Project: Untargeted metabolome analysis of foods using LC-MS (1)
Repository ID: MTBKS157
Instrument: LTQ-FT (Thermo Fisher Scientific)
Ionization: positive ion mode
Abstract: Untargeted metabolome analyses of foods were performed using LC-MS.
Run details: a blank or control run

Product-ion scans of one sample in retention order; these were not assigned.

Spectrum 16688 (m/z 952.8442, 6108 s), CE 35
257.155	1293
329.273	3401
368.199	759
432.171	865
477.160	347
520.963	1913
668.724	922
697.920	2251
702.874	1124
753.948	861
831.414	7144
935.246	10000
936.852	4336

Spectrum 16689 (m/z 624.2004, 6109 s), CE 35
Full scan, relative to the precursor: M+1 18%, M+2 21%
221.145	873
229.136	1270
252.117	922
294.989	1132
326.945	2468
355.345	10000
359.234	1899
368.384	712
372.118	1644
378.991	491
381.388	450
399.458	2534
406.148	701
412.198	746
413.724	449
429.468	669
445.538	831
488.692	1272
506.417	1128
516.233	2810
534.550	533
539.440	1439
553.304	1377
556.291	1562
557.308	894
568.507	407
569.578	2026
580.648	498
581.511	450
588.623	2114
591.931	3997
592.720	1277
593.342	1691
605.585	2078
606.325	1324
607.468	6626

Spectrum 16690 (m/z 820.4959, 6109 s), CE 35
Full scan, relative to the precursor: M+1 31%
252.930	486
255.128	262
299.210	234
311.318	312
315.126	351
329.378	214
353.071	263
370.938	226
372.836	342
417.124	777
479.251	301
488.245	185
509.606	361
523.466	582
547.578	349
566.749	388
578.110	131
593.161	128
595.265	526
598.096	206
608.739	194
609.429	272
618.357	309
671.305	327
697.245	182
699.297	5684
741.771	128
760.873	319
765.639	128
779.211	139
803.255	10000

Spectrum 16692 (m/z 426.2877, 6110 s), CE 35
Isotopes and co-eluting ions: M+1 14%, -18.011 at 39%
133.148	1161
142.938	847
168.987	2051
171.146	948
172.225	490
173.020	1418
185.218	1318
187.130	555
227.118	439
229.090	1334
236.279	744
242.183	772
242.807	948
253.224	1365
269.321	438
311.359	1732
332.364	2018
341.832	388
354.677	491
369.233	1101
374.899	948
379.273	1626
380.457	2417
386.891	1148
390.401	5620
393.361	796
395.288	7295
396.447	948
408.389	10000
409.710	3152

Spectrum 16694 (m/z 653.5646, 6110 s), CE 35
190.769	764
200.924	561
204.780	554
211.157	572
243.072	603
257.103	429
265.065	926
310.261	522
323.214	1539
369.170	969
371.082	986
371.724	436
381.065	980
383.384	5220
389.419	2372
401.115	3530
403.091	597
407.076	1219
425.388	4819
431.490	1351
439.174	1858
443.475	2427
457.389	464
471.476	984
513.097	433
519.578	783
523.514	522
537.484	635
583.400	2323
586.584	543
599.719	6348
604.480	457
607.528	419
625.764	1293
635.624	10000
636.584	1394

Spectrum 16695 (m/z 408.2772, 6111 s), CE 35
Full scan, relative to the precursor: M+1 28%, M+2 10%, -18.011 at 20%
195.024	261
215.250	629
219.262	187
265.191	204
278.089	627
281.254	326
307.277	926
319.360	892
332.349	576
372.794	1599
377.362	10000
389.901	929
391.210	591

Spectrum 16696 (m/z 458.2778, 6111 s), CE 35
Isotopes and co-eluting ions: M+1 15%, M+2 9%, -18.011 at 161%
135.858	383
161.131	353
162.918	394
188.163	478
191.124	698
204.831	1462
206.114	2998
207.123	2471
211.981	286
222.244	868
239.089	480
242.118	399
267.190	864
281.338	295
292.838	363
298.906	399
299.744	588
301.368	1287
326.077	399
356.223	480
369.002	1088
381.726	803
385.391	338
390.334	536
394.222	1243
395.475	244
398.318	264
404.930	635
409.322	2052
413.397	1259
423.363	1558
427.298	292
430.237	4016
439.298	3420
440.377	10000
441.281	5654

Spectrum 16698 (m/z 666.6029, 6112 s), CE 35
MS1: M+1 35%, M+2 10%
226.968	734
265.102	1383
274.966	390
279.337	565
285.140	617
297.167	671
303.209	1182
312.302	1120
337.702	1232
367.268	2054
373.364	1182
389.140	390
411.355	1346
426.885	1105
453.681	603
455.108	2092
459.253	931
469.467	1003
472.037	1276
492.336	1550
499.321	1641
519.425	729
524.417	685
527.792	458
550.318	751
553.444	1039
597.073	2264
611.282	1307
623.667	2021
631.726	2898
635.181	1523
635.872	703
639.731	660
643.970	1719
649.622	10000
651.738	428

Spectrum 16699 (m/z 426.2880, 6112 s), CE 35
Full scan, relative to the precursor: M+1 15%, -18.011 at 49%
125.024	1013
138.913	645
146.936	776
150.975	1586
203.063	1122
211.008	911
216.832	558
227.224	649
231.056	936
268.274	595
273.160	842
281.321	2505
318.055	1309
319.213	1161
330.236	782
334.060	1001
342.390	861
345.420	1868
346.398	1172
357.291	1387
359.039	784
368.043	1046
370.406	641
374.447	444
377.304	3708
379.745	778
383.425	814
385.432	1958
390.975	2069
395.076	2179
398.200	1819
399.058	629
399.676	1099
407.817	10000
408.484	6357
409.389	2642

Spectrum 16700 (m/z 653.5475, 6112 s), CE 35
189.002	474
190.807	800
213.059	1998
219.012	337
247.027	942
249.113	289
265.314	1136
274.857	1399
333.145	341
350.956	449
353.161	332
354.354	289
364.276	584
369.416	367
383.369	3521
385.343	524
389.016	734
401.321	3909
413.350	557
425.254	983
439.445	1089
443.522	4131
485.540	566
515.665	887
578.483	295
579.450	500
583.401	656
597.735	1060
599.592	1829
607.451	519
612.064	491
617.334	475
618.264	610
619.289	415
635.546	10000
636.147	1731

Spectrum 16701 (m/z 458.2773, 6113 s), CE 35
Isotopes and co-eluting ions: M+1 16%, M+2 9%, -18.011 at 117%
135.043	1214
136.906	778
152.917	1149
163.119	610
177.976	800
187.063	886
202.251	1588
204.188	1631
205.151	1301
206.945	5674
208.050	2673
215.214	1273
236.990	911
244.034	928
247.081	693
269.151	1198
295.353	1656
308.323	1370
345.216	903
351.190	760
370.311	1104
384.015	2729
389.402	786
391.275	3403
399.402	604
400.356	1741
408.935	2065
411.340	2620
412.159	1191
413.323	941
422.324	2573
423.308	956
426.976	1422
440.470	10000
441.205	8511
453.054	1322

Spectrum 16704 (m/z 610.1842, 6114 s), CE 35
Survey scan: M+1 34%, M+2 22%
221.004	228
222.019	771
244.798	249
251.123	682
251.950	488
267.061	1329
267.988	1344
269.271	324
276.130	463
281.037	718
282.116	850
283.320	598
285.055	737
309.270	213
341.979	295
355.116	9136
356.175	9390
357.084	10000
357.770	640
370.906	238
371.828	493
373.112	759
389.447	399
400.939	184
411.010	326
412.184	228
414.942	319
416.034	461
499.100	320
503.614	247
525.428	475
534.806	253
541.286	192
578.869	797
594.034	228
595.330	467

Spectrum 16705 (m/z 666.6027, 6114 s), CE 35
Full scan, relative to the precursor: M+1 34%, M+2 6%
188.943	870
319.318	3127
377.212	2478
379.371	932
384.776	807
389.347	1713
423.337	1190
431.492	740
441.368	934
449.501	1315
458.674	1575
465.526	2107
469.350	553
489.578	933
558.436	934
563.348	616
623.790	384
631.439	6997
649.651	10000

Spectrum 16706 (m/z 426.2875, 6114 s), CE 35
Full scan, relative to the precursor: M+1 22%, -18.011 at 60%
145.055	568
171.085	830
173.850	543
191.951	733
193.145	379
195.016	1353
202.000	558
208.769	459
225.119	354
230.096	1779
245.311	856
252.934	710
254.272	349
259.157	307
270.110	355
279.337	1122
284.237	636
289.252	496
313.238	2046
314.339	486
325.135	1055
327.183	772
338.351	2391
339.140	634
351.270	412
367.657	425
370.095	495
380.293	3267
383.321	343
384.030	689
390.186	2427
395.100	1477
407.474	6548
408.337	10000
409.719	792
417.941	495

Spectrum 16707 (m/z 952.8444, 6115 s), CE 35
327.182	363
329.270	806
375.443	251
387.056	289
397.109	272
409.843	255
430.927	303
434.226	348
447.542	243
449.722	345
463.321	399
523.025	264
575.082	155
593.010	463
610.346	836
637.203	254
655.209	314
683.071	396
692.099	201
693.778	349
701.944	1006
725.209	1155
743.297	464
756.751	177
759.444	984
777.726	825
787.461	392
831.188	1753
835.279	187
838.841	387
846.883	134
847.530	145
891.179	134
933.492	285
935.335	10000
936.816	9702

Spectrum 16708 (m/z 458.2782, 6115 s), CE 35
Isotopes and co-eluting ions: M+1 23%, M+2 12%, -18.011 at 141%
131.124	1530
145.941	690
158.939	1281
173.077	717
175.039	1293
177.163	1376
179.009	3357
185.128	2180
204.976	512
207.094	3625
207.844	986
244.116	865
266.731	571
286.068	1516
288.244	398
338.219	1196
364.421	1188
378.135	817
383.710	1277
395.385	1065
402.287	2106
415.320	1458
416.780	1299
417.445	2062
423.189	887
427.254	1283
429.174	928
430.724	1782
440.331	10000
441.286	9194

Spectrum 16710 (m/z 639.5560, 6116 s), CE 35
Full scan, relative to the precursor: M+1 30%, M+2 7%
187.058	258
202.967	243
230.066	290
249.248	1049
257.200	207
274.975	167
283.339	235
359.117	206
369.376	1504
370.757	706
371.427	5054
373.159	1003
386.784	156
387.426	690
389.277	4458
390.941	528
394.687	177
407.099	1475
414.094	214
417.276	258
425.282	589
427.771	161
430.225	868
439.450	214
467.159	240
497.316	179
511.417	159
563.644	140
571.389	333
583.444	506
603.957	177
611.547	8491
619.740	436
620.954	487
621.568	10000
622.530	597

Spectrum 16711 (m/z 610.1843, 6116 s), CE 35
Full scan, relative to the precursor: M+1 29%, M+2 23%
221.107	509
222.114	299
223.237	410
250.995	205
253.043	190
265.287	265
266.972	2332
268.100	728
269.140	1501
281.111	1124
283.193	634
284.820	544
285.886	125
287.042	161
301.132	165
329.227	342
339.300	410
342.235	171
355.046	8892
356.133	8560
357.091	10000
359.288	200
370.989	626
372.022	665
372.932	205
407.155	156
417.192	324
489.174	338
489.912	208
562.173	194
578.131	347
579.100	323
581.131	179
593.729	1062
594.533	558
595.332	2482

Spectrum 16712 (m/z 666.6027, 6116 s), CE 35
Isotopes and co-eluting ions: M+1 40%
197.006	1486
232.877	948
277.003	1609
345.274	1871
369.386	4062
383.361	2286
389.478	5586
416.291	1215
425.407	857
428.973	2250
439.498	3306
463.095	2496
469.517	952
483.585	2267
492.304	2052
515.476	1049
530.986	5952
573.620	2308
592.895	1213
597.450	1683
600.355	1484
606.709	2124
609.405	1353
618.111	1149
621.441	7036
623.147	1659
631.794	8794
634.842	1395
649.311	10000
650.109	3184
650.939	4001

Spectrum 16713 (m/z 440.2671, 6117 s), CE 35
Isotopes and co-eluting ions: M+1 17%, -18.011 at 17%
141.067	497
147.040	1047
161.037	400
168.933	1031
176.923	252
217.103	264
225.276	699
235.155	500
238.926	215
255.264	252
275.788	413
295.160	475
309.148	588
333.117	782
348.029	526
352.126	860
353.290	2278
365.873	239
367.213	315
369.026	288
372.060	551
373.085	725
376.451	378
378.466	254
384.338	916
385.062	284
393.758	912
395.819	431
398.050	650
399.254	1267
403.442	403
405.002	578
409.291	3220
421.516	5605
422.363	10000
423.364	3010

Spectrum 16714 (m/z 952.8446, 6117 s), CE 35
309.256	905
329.286	5000
394.870	1080
431.167	2018
436.667	7554
448.834	2927
462.899	2336
567.055	3445
654.530	1096
655.224	2742
681.065	833
741.813	1469
847.280	1080
935.298	10000
936.918	7095

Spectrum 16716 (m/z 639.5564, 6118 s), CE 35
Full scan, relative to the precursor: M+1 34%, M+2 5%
189.214	324
201.173	280
205.003	219
233.194	191
249.106	1350
253.274	177
311.190	206
313.240	175
333.784	323
341.003	427
343.003	312
345.367	404
353.338	247
359.220	440
369.375	2427
371.372	4016
373.287	723
387.348	1312
389.253	5752
406.911	1628
410.255	303
425.460	295
437.146	247
467.312	256
499.653	215
533.161	200
563.511	328
582.385	425
583.298	213
590.595	835
593.630	904
596.330	186
608.194	184
611.494	5874
621.474	10000
622.556	502

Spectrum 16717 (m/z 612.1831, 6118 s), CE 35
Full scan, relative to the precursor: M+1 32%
193.151	112
220.861	144
222.121	373
267.002	1256
268.145	1685
268.842	521
281.191	1119
282.061	285
283.021	602
285.004	280
295.047	183
355.054	8638
356.162	10000
357.162	8115
371.243	1059
375.433	156
410.339	227
415.231	447
416.128	127
420.149	205
447.239	182
463.271	104
489.969	520
491.300	880
505.044	183
535.522	334
538.400	198
541.264	212
552.530	184
575.575	260
581.025	376
584.971	146
593.254	406
594.123	646
595.114	1600
598.108	333

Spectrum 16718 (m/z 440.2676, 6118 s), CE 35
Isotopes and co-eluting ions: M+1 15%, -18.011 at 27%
128.145	2507
130.838	953
132.888	2349
138.976	2686
147.142	2837
160.824	1561
185.181	457
189.183	670
212.937	456
219.065	1788
237.154	1560
248.879	831
254.012	1754
259.076	1798
271.067	3005
278.071	1589
279.191	947
330.154	726
341.229	550
346.028	1181
353.115	3540
357.101	2218
367.087	1589
386.931	6230
389.156	1926
393.447	1604
404.227	5620
404.954	4185
409.437	3501
418.167	4385
422.396	10000
423.218	9663

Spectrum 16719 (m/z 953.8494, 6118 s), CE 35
295.348	247
329.296	1038
391.736	241
431.198	1263
432.466	189
433.163	312
433.873	200
441.925	220
444.109	480
449.502	373
463.945	343
478.509	253
486.862	182
491.344	251
508.014	457
521.791	406
549.258	721
631.930	220
681.862	200
698.148	641
699.293	639
702.373	719
703.539	648
720.914	298
743.188	297
744.558	229
779.348	244
787.356	583
823.403	329
832.458	1498
864.900	505
879.564	815
925.761	180
936.379	10000
937.374	1613
938.113	4441

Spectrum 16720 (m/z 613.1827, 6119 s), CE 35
220.993	405
223.030	360
235.031	213
248.922	161
251.034	224
266.892	792
268.120	1140
268.976	508
281.078	1392
282.127	610
283.178	413
285.005	159
301.322	163
302.027	288
308.940	156
313.349	201
353.082	499
355.067	5791
356.243	5024
357.141	10000
358.076	3616
370.977	667
372.197	583
373.058	538
374.105	461
416.197	158
418.258	240
492.040	191
563.142	159
567.479	410
578.808	681
579.901	463
581.567	231
594.860	964
595.463	2059
596.475	745

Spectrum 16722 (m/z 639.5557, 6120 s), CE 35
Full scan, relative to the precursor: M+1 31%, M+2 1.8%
188.888	217
201.014	275
245.237	161
249.287	418
275.272	160
304.213	176
316.966	182
325.289	198
331.263	291
341.076	219
369.326	1248
371.244	4321
371.986	177
373.291	823
387.170	624
389.300	4509
406.152	259
406.983	1004
412.082	195
415.410	230
425.346	726
430.153	208
443.314	211
467.250	273
475.968	156
478.057	164
506.712	185
549.555	202
563.733	262
583.252	232
593.177	178
603.650	565
611.551	5796
621.461	10000
622.578	503
623.762	185

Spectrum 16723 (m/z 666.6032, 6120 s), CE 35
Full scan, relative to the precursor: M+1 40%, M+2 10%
285.168	4417
318.960	3267
321.137	5186
337.344	5527
363.060	3406
406.359	2008
415.310	1733
447.147	10000
507.234	6436
511.371	3962
578.893	3323
599.791	4922
604.618	5464
609.562	7988
614.271	3276
625.552	1732
629.628	2203
635.769	6421
648.683	4597
649.658	6406

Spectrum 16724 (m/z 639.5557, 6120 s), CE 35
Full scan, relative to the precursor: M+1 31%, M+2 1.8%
188.853	514
202.964	233
204.994	341
215.209	322
369.251	1951
371.385	4131
372.266	1337
377.905	297
385.132	1738
387.277	910
388.476	576
389.142	3215
390.348	1174
396.886	282
403.835	244
406.669	977
407.966	290
410.502	517
426.673	246
429.126	330
435.336	861
466.363	363
495.326	230
523.307	223
555.669	257
563.062	227
564.890	229
591.309	284
593.084	226
594.449	565
609.033	299
611.546	4802
612.518	4150
621.426	6377
622.544	10000
623.514	807

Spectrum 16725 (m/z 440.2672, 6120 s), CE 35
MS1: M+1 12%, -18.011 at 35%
133.169	3184
144.876	6025
162.164	1445
186.968	497
211.114	964
230.778	1068
246.982	1566
250.232	1354
251.122	756
275.314	2118
281.313	779
303.245	550
336.249	1615
339.082	706
353.409	1781
358.350	1338
365.902	3477
386.788	3201
390.124	1118
402.304	1117
404.188	4956
405.373	1066
408.991	889
422.384	10000
423.161	733

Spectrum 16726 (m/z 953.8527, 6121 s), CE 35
309.278	1250
376.237	1852
431.118	1329
432.172	1449
445.804	635
521.714	2253
522.386	1156
756.707	1770
804.689	646
812.297	1445
832.341	1228
892.263	844
908.202	591
936.145	10000
938.039	4827

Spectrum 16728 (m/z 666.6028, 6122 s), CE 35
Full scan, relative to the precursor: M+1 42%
201.083	327
252.258	803
271.977	629
283.276	946
357.208	1053
385.189	381
434.740	629
438.299	439
440.346	526
477.262	1403
499.555	870
514.252	706
534.256	630
564.072	364
566.626	3162
580.894	332
594.942	365
596.722	629
607.137	2125
612.704	705
618.019	1953
621.292	1052
631.050	1744
635.482	1595
648.423	10000
649.425	4287
650.161	3081

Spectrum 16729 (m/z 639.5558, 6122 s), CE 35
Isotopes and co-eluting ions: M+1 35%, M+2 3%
188.982	257
191.135	450
199.145	331
200.994	699
201.866	232
204.209	278
278.936	240
341.296	1108
369.260	1396
370.286	1975
371.342	4038
372.336	2537
373.371	1671
374.297	416
387.137	765
388.804	1301
389.428	4170
407.072	1337
407.853	1095
414.924	239
431.393	282
434.374	349
467.163	436
471.218	240
489.705	581
512.391	329
550.478	261
552.393	249
583.243	232
611.552	5518
612.627	8745
621.502	10000
622.510	9341
623.418	1708
624.074	597
625.166	252

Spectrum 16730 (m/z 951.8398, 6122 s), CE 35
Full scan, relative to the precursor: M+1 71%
290.777	796
330.258	1631
354.874	970
376.326	2507
432.074	1705
446.692	1868
503.615	471
505.829	1981
529.358	391
559.477	430
568.609	933
685.458	1362
687.346	634
697.586	1644
727.592	1567
743.639	2391
832.460	1613
839.383	3403
888.451	390
892.274	1606
908.083	569
936.270	9785
937.616	10000
938.246	2255

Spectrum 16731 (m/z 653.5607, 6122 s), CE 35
190.905	936
200.963	1384
204.998	914
215.219	714
233.177	2156
258.214	1132
282.983	705
344.811	1730
355.252	1841
356.111	1224
374.327	1003
375.173	790
383.429	2466
384.419	1071
389.325	2042
402.281	1091
424.291	735
439.531	1044
471.414	1129
472.247	1213
523.831	801
533.084	1414
535.790	1230
546.179	1694
571.516	679
594.519	905
599.714	877
600.778	2612
601.754	844
605.366	1475
612.527	1074
618.684	1072
623.495	2998
635.435	804
636.464	10000
637.457	2891

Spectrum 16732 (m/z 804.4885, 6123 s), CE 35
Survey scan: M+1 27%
249.082	497
265.134	161
276.228	212
300.171	267
339.923	251
353.047	135
359.263	149
385.302	216
397.244	947
415.277	136
417.317	300
425.355	190
460.976	125
489.191	653
551.356	263
567.458	118
595.092	526
617.577	979
655.376	858
681.118	291
683.110	3069
683.719	335
699.259	204
700.552	602
733.135	227
739.371	368
748.180	437
760.771	682
767.335	447
785.312	992
786.118	1094
787.238	10000

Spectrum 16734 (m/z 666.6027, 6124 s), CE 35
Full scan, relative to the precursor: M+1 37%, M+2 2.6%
255.073	849
291.174	3447
314.383	499
321.798	510
340.932	1075
354.310	1016
391.881	726
394.258	556
425.211	1606
432.663	786
436.495	1710
444.730	1375
471.067	2734
484.795	2186
495.085	3027
498.667	1477
533.655	828
537.450	1959
543.411	1246
548.143	1056
576.070	786
591.495	1292
597.096	1436
603.065	2130
606.274	5029
610.729	920
617.394	2832
620.569	729
624.772	2068
638.098	1017
648.333	10000
649.235	989
649.860	615

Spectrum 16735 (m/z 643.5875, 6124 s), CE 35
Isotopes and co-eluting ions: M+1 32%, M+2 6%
286.830	703
308.336	3701
312.328	522
327.079	548
335.794	3823
345.981	2681
369.365	1719
391.222	1387
434.419	3066
455.353	3684
507.414	4954
527.466	1852
530.367	1257
547.488	937
549.522	3662
564.622	1399
573.404	10000
607.696	2336
624.704	1793
626.142	9517

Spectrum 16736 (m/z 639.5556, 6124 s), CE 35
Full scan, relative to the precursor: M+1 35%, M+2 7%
186.913	365
191.138	369
200.911	328
203.222	224
249.190	376
275.222	196
297.231	355
328.351	196
329.168	356
333.892	482
337.380	642
369.304	1654
370.303	1061
371.345	3064
372.248	2654
373.099	751
387.374	696
389.197	5249
390.246	2131
406.929	766
407.831	283
418.304	303
429.129	251
431.347	273
442.784	216
481.466	223
551.470	414
564.378	390
573.236	616
591.722	657
609.342	304
611.587	5762
612.560	4309
621.483	10000
622.528	8369
623.524	580

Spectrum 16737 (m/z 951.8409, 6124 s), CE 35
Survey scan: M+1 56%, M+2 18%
291.210	136
390.707	115
431.105	1522
446.327	286
472.099	402
528.896	265
587.882	167
669.721	144
670.529	372
683.165	299
697.757	1031
700.733	613
701.580	172
751.505	251
880.802	134
924.201	247
933.516	887
935.982	10000
